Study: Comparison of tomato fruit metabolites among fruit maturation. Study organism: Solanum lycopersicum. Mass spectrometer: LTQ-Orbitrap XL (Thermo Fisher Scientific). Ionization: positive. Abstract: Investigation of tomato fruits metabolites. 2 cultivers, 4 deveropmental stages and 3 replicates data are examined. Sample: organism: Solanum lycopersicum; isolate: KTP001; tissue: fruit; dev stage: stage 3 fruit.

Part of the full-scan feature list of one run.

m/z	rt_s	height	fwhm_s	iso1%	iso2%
199.273	4795	5.4e4	49	-	-
327.167	4795	4.9e4	18	-	-
327.158	4805	3.9e4	14	-	-
235.188	4806	3.3e4	37	-	-
534.937	4812	4.9e4	8	-	-
199.275	4820	3.6e4	12	-	-
195.088	4838	3.4e4	76	-	-
776.232	4848	6.7e4	16	55	32
327.180	4857	3.3e4	8	-	-
235.175	4859	7.6e4	14	-	-
235.185	4863	9.2e4	33	-	-
122.096	4865	1.5e5	1144	-	-
199.267	4865	4.4e4	8	-	-
235.177	4875	8.2e4	16	-	-
444.405	4877	4.2e4	18	35	-
235.175	4893	4.7e4	47	-	-
102.091	4932	2.8e5	20	-	-
199.270	4938	4.3e4	35	-	-
199.267	4946	3.6e4	12	-	-
235.175	4960	5.9e4	28	-	-
235.186	4960	5.6e4	24	-	-
102.091	4973	3.4e5	22	-	-
199.263	4977	3.8e4	28	-	-
102.091	4993	3.1e5	41	-	-
235.175	4999	5.8e4	12	-	-
235.175	5019	9.6e4	24	16	-
378.043	5019	4.4e4	12	-	-
199.268	5021	3.3e4	22	-	-
235.176	5029	1.2e5	28	-	-
235.186	5029	1.0e5	10	-	-
104.107	5029	6.4e4	309	-	-
327.151	5029	4.2e4	24	-	-
199.263	5030	3.5e4	22	-	-
102.091	5046	2.6e5	47	-	-
235.175	5048	4.5e4	14	-	-
850.251	5052	6.4e4	14	75	60
540.946	5054	3.3e4	8	-	-
235.176	5056	8.8e4	10	-	-
199.265	5058	3.4e4	57	-	-
235.187	5072	4.9e4	35	-	-
